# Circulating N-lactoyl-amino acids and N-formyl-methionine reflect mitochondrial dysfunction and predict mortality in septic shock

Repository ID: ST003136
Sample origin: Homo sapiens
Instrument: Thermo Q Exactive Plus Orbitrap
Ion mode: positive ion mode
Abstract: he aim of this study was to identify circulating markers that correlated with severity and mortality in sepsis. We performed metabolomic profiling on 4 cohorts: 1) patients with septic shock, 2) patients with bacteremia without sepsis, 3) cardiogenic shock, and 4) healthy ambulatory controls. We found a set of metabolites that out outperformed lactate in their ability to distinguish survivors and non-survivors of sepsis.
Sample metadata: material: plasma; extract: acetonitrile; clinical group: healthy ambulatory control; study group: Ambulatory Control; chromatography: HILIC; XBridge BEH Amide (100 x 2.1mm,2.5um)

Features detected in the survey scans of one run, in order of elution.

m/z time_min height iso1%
810.599 4.47 6.6e4 -
297.105 4.47 4.6e4 -
324.080 4.47 4.2e4 -
168.042 4.47 4.1e4 -
85.077 4.47 3.3e4 -
266.105 4.47 2.8e4 -
255.134 4.49 2.1e5 -
206.040 4.49 1.9e5 -
237.123 4.49 1.8e5 -
89.071 4.49 5.0e4 -
346.222 4.49 4.6e4 -
263.998 4.49 3.8e4 -
204.087 4.51 5.2e5 6
277.116 4.51 4.6e5 -
186.076 4.51 2.1e5 -
162.076 4.51 2.0e5 -
129.102 4.51 1.9e5 -
138.055 4.51 1.8e5 -
184.058 4.51 1.8e5 -
128.071 4.51 1.7e5 -
293.089 4.51 9.5e4 -
415.114 4.51 8.4e4 -
192.102 4.51 8.0e4 -
302.037 4.51 4.8e4 -
213.063 4.51 4.7e4 -
116.082 4.51 4.7e4 -
234.087 4.51 3.9e4 -
151.084 4.51 3.4e4 -
95.060 4.51 3.4e4 -
146.081 4.53 8.6e5 7
175.058 4.53 7.4e5 -
168.063 4.53 7.4e5 -
114.055 4.53 5.6e5 -
260.053 4.53 5.4e5 10
132.065 4.53 3.2e5 -
230.139 4.53 2.3e5 -
191.081 4.53 1.6e5 -
170.117 4.53 1.3e5 -
147.022 4.53 1.1e5 -
188.049 4.53 7.7e4 -
130.159 4.53 7.3e4 -
121.040 4.53 6.0e4 -
215.064 4.53 5.6e4 -
321.078 4.53 5.5e4 -
117.066 4.53 4.1e4 -
98.919 4.53 2.8e4 -
131.106 4.55 5.8e5 -
162.014 4.55 4.6e5 -
85.028 4.55 3.4e5 -
148.042 4.55 3.4e5 -
204.044 4.55 2.4e5 -
88.087 4.55 2.3e5 -
87.026 4.55 2.3e5 -
151.058 4.55 2.2e5 -
102.037 4.55 2.0e5 -
144.066 4.55 1.8e5 -
154.047 4.55 1.8e5 -
85.051 4.55 1.6e5 -
243.139 4.55 1.6e5 -
359.124 4.55 1.2e5 -
217.118 4.55 9.4e4 -
430.161 4.55 8.8e4 -
159.065 4.55 8.7e4 -
279.031 4.55 5.2e4 -
219.972 4.55 3.9e4 -
142.123 4.55 3.9e4 -
375.098 4.55 3.1e4 -
288.087 4.55 3.0e4 -
222.097 4.57 7.2e5 10
246.095 4.57 6.7e5 -
102.055 4.57 5.9e5 -
262.038 4.57 5.9e5 13
200.128 4.57 4.4e5 -
228.117 4.57 3.7e5 -
113.082 4.57 3.1e5 -
306.001 4.57 3.0e5 -
148.114 4.57 2.6e5 -
104.992 4.57 2.2e5 -
166.975 4.57 1.9e5 -
251.981 4.57 1.8e5 -
165.013 4.57 1.5e5 -
284.020 4.57 1.2e5 -
433.070 4.57 1.1e5 -
151.055 4.57 1.1e5 -
240.121 4.57 1.1e5 -
220.151 4.57 8.5e4 -
302.196 4.57 8.5e4 -
134.031 4.57 7.8e4 -
327.983 4.57 7.5e4 -
209.996 4.57 6.6e4 -
253.977 4.57 6.3e4 -
321.975 4.57 6.1e4 -
199.001 4.57 5.5e4 -
309.939 4.57 5.0e4 -
195.121 4.57 4.0e4 -
239.100 4.57 3.3e4 -
424.079 4.60 3.7e5 -
211.071 4.60 2.8e5 -
224.113 4.60 1.9e5 -
446.061 4.60 1.8e5 -
356.140 4.60 1.2e5 -
195.113 4.60 1.1e5 -
147.117 4.60 7.5e4 -
196.985 4.62 4.7e5 -
128.953 4.62 3.1e5 -
350.120 4.62 2.8e5 -
199.180 4.62 5.6e4 -
118.128 4.64 6.5e5 -
334.159 4.64 2.4e5 -
317.056 4.64 1.9e5 -
338.236 4.64 1.5e5 -
367.149 4.64 1.5e5 -
260.149 4.64 1.4e5 -
395.152 4.64 9.6e4 -
339.038 4.64 5.8e4 -
273.121 4.66 4.8e5 -
249.181 4.66 3.7e5 -
262.178 4.66 3.4e5 -
299.136 4.66 3.0e5 -
236.162 4.66 1.9e5 -
373.169 4.66 1.2e5 -
87.055 4.66 7.0e4 -
328.139 4.68 4.5e5 -
182.058 4.68 4.0e5 -
84.044 4.68 2.0e5 -
317.207 4.68 1.3e5 -
97.040 4.68 1.2e5 -
222.183 4.68 1.1e5 -
158.040 4.68 9.5e4 -
258.144 4.68 8.5e4 -
248.199 4.68 6.6e4 -
71.169 4.68 6.0e4 -
144.044 4.70 4.4e5 -
201.984 4.70 3.0e5 -
314.146 4.70 4.2e4 -
490.990 4.71 1.6e5 -
389.131 4.71 1.1e5 -
98.096 4.73 8.3e5 -
178.086 4.73 7.8e5 13
433.031 4.73 7.0e5 15
449.005 4.73 1.8e5 -
616.070 4.73 1.1e5 -
146.060 4.73 5.9e4 -
427.023 4.75 5.3e5 17
643.379 4.75 5.1e5 47
648.334 4.75 4.4e5 -
244.079 4.75 3.7e5 15
243.984 4.75 2.6e5 -
177.134 4.75 2.3e5 -
670.316 4.75 2.1e5 -
206.028 4.75 1.4e5 -
185.004 4.75 1.1e5 -
589.297 4.75 7.1e4 -
370.050 4.75 6.5e4 -
821.090 4.75 5.5e4 -
450.321 4.75 4.9e4 -
94.065 4.77 8.7e5 6
226.045 4.77 3.9e5 16
799.109 4.77 3.9e5 36
204.063 4.77 3.5e5 -
121.065 4.77 2.2e5 -
183.078 4.77 1.7e5 -
495.075 4.77 1.4e5 -
132.044 4.77 1.1e5 -
126.066 4.77 9.0e4 -
323.000 4.77 8.2e4 -
258.108 4.77 8.2e4 -
277.212 4.77 7.2e4 -
95.049 4.79 6.5e5 6
134.118 4.79 5.3e5 -
307.026 4.79 4.2e5 -
118.065 4.79 3.8e5 -
119.084 4.79 2.7e5 -
348.068 4.79 2.5e5 -
107.049 4.79 1.8e5 -
103.054 4.79 1.2e5 -
137.060 4.79 1.2e5 -
134.060 4.79 9.8e4 -
150.055 4.79 8.0e4 -
109.065 4.79 7.4e4 -
206.067 4.79 5.6e4 -
194.045 4.79 5.3e4 -
201.160 4.79 4.9e4 -
636.085 4.79 4.4e4 -
286.128 4.81 3.9e5 15
241.154 4.81 3.4e5 -
255.134 4.81 2.8e5 -
104.072 4.81 2.1e5 -
241.079 4.81 2.0e5 -
349.073 4.81 1.7e5 -
277.116 4.81 1.7e5 -
385.070 4.81 1.1e5 -
219.097 4.81 8.8e4 -
613.094 4.81 8.8e4 -
246.108 4.81 7.9e4 -
281.030 4.81 7.0e4 -
383.057 4.81 3.7e4 -
391.101 4.83 8.3e5 16
139.052 4.83 6.4e5 -
275.102 4.83 3.3e5 -
176.011 4.83 2.8e5 -
245.947 4.83 2.3e5 -
408.073 4.83 2.2e5 -
221.076 4.83 1.8e5 -
297.084 4.83 1.2e5 -
223.966 4.83 1.1e5 -
92.049 4.83 1.0e5 -
116.047 4.83 9.6e4 -
181.046 4.83 7.3e4 -
494.079 4.83 7.2e4 -
198.021 4.83 5.4e4 -
90.037 4.83 3.9e4 -
78.034 4.83 3.3e4 -
196.023 4.85 8.4e5 -
316.982 4.85 3.6e5 -
295.000 4.85 2.9e5 -
201.984 4.85 2.7e5 -
162.050 4.85 2.4e5 -
407.075 4.85 2.3e5 -
390.105 4.85 1.9e5 -
159.113 4.85 1.9e5 -
337.108 4.85 1.7e5 -
307.095 4.85 1.5e5 -
350.049 4.85 1.2e5 -
277.089 4.85 1.1e5 -
319.062 4.85 1.0e5 -
169.058 4.85 8.6e4 -
406.079 4.85 6.7e4 -
187.107 4.85 6.5e4 -
126.055 4.85 4.5e4 -
93.021 4.85 4.2e4 -
74.024 4.87 7.0e5 -
136.043 4.87 6.6e5 -
118.129 4.87 3.2e5 -
157.097 4.87 1.8e5 -
163.978 4.87 1.7e5 -
692.025 4.87 1.2e5 -
96.081 4.87 9.4e4 -
782.567 4.87 8.2e4 59
188.103 4.89 8.9e5 9
122.081 4.89 6.5e5 -
119.083 4.89 6.0e5 -
155.081 4.89 4.6e5 -
116.093 4.89 4.2e5 -
273.018 4.89 4.0e5 -
315.127 4.89 2.6e5 -
115.061 4.89 2.5e5 -
228.098 4.89 1.7e5 -
482.522 4.89 8.0e4 -
112.051 4.89 5.6e4 -
237.087 4.89 4.7e4 -
194.102 4.89 4.4e4 -
81.053 4.89 3.9e4 -
95.024 4.89 3.1e4 -
108.011 4.91 6.8e5 -
493.130 4.91 6.3e5 -
130.050 4.91 3.7e5 -
795.058 4.91 3.7e5 30
212.103 4.91 3.5e5 -
158.081 4.91 3.2e5 -
218.150 4.91 3.2e5 -
618.144 4.91 3.1e5 -
127.021 4.91 3.0e5 -
648.062 4.91 3.0e5 28
218.092 4.91 3.0e5 -
98.035 4.91 2.7e5 -
166.086 4.91 2.6e5 -
670.043 4.91 2.3e5 -
118.072 4.91 2.3e5 -
118.079 4.91 2.1e5 -
501.065 4.91 2.0e5 -
104.082 4.91 1.9e5 -
585.555 4.91 1.8e5 48
376.051 4.91 1.8e5 -
143.048 4.91 1.6e5 -
626.079 4.91 1.6e5 -
140.071 4.91 1.6e5 -
127.019 4.91 1.6e5 -
596.545 4.91 1.4e5 54
534.038 4.91 1.3e5 -
188.128 4.91 1.2e5 -
99.066 4.91 1.2e5 -
758.568 4.91 1.1e5 -
283.082 4.91 9.9e4 -
721.559 4.91 9.5e4 -
495.125 4.91 9.1e4 -
533.111 4.91 8.7e4 -
460.540 4.91 8.6e4 -
187.071 4.91 8.0e4 -
337.142 4.91 7.8e4 -
103.050 4.91 7.6e4 -
368.115 4.91 7.3e4 -
159.064 4.91 4.8e4 -
760.582 4.91 4.7e4 -
279.159 4.91 4.7e4 -
245.124 4.91 3.9e4 -
300.175 4.93 6.5e5 -
85.028 4.93 6.0e5 -
167.048 4.93 4.1e5 -
545.029 4.93 3.0e5 -
817.040 4.93 1.9e5 -
120.102 4.93 1.4e5 -
253.032 4.93 9.4e4 -
660.051 4.93 6.9e4 -
115.050 4.93 6.8e4 -
786.599 4.93 5.9e4 -
493.513 4.93 5.4e4 -
127.087 4.93 4.6e4 -
539.021 4.93 4.5e4 -
188.092 4.93 3.8e4 -
322.156 4.95 6.9e5 -
333.115 4.95 2.8e5 -
381.105 4.95 2.4e5 -
244.111 4.95 2.3e5 -
567.011 4.95 2.2e5 -
332.110 4.95 1.7e5 -
184.090 4.95 1.5e5 -
397.079 4.95 1.3e5 -
588.993 4.95 1.2e5 -
230.133 4.95 1.1e5 -
839.022 4.95 1.0e5 -
338.130 4.95 9.3e4 -
714.007 4.95 7.8e4 -
421.018 4.95 5.9e4 -
76.039 4.95 4.1e4 -
316.982 4.97 3.0e5 -
185.960 4.97 2.5e5 -
463.978 4.97 2.1e5 -
180.102 4.97 1.0e5 -
117.066 4.97 9.9e4 -
202.144 4.97 9.6e4 -
332.956 4.97 7.5e4 -
144.065 4.97 5.3e4 -
407.238 4.99 7.7e5 -
205.121 4.99 7.0e5 -
410.257 4.99 4.6e5 -
206.136 4.99 4.5e5 -
174.112 4.99 4.2e5 -
167.031 4.99 2.7e5 -
208.139 4.99 2.6e5 -
82.065 4.99 2.1e5 -
86.032 4.99 1.6e5 -
246.095 5.01 8.7e5 -
252.115 5.01 5.0e5 -
116.084 5.01 4.9e5 -
116.088 5.01 2.4e5 -
116.055 5.01 2.0e5 -
273.130 5.01 6.0e4 -
117.077 5.03 5.9e5 -
228.086 5.03 5.4e5 -
359.124 5.03 3.0e5 -
251.136 5.03 1.8e5 -
156.042 5.03 1.4e5 -
490.070 5.03 1.3e5 -
95.060 5.03 1.2e5 -
196.094 5.03 6.4e4 -
204.030 5.05 7.5e5 -
211.069 5.05 6.4e5 -
166.084 5.05 6.0e5 -
195.074 5.05 5.8e5 -
175.108 5.05 5.7e5 -
233.063 5.05 5.2e5 -
408.073 5.05 5.1e5 -
231.134 5.05 2.9e5 -
228.010 5.05 2.4e5 -
208.094 5.05 2.3e5 -
430.161 5.05 2.3e5 -
156.073 5.05 2.0e5 -
284.149 5.05 1.9e5 -
225.067 5.05 1.9e5 -
200.035 5.05 1.5e5 -
780.550 5.05 5.9e4 -
334.137 5.05 5.5e4 -
219.026 5.07 8.6e5 8
158.092 5.07 8.1e5 -
134.092 5.07 7.0e5 -
131.081 5.07 6.7e5 -
199.069 5.07 5.5e5 -
167.074 5.07 4.0e5 -
129.066 5.07 3.5e5 -
212.103 5.07 3.4e5 -
395.156 5.07 3.2e5 -
98.060 5.07 2.3e5 -
414.094 5.07 2.0e5 -
224.113 5.07 1.9e5 -
142.086 5.07 1.9e5 -
359.135 5.07 1.6e5 -
169.058 5.07 1.1e5 -
71.062 5.07 9.0e4 -
386.124 5.07 7.9e4 -
188.176 5.07 5.3e4 -
383.115 5.09 8.9e5 10
225.046 5.09 5.4e5 -
211.077 5.09 5.1e5 -
174.124 5.09 4.9e5 -
145.097 5.09 4.8e5 -
221.063 5.09 4.2e5 -
219.047 5.09 3.5e5 -
396.126 5.09 3.2e5 -
178.053 5.09 3.0e5 -
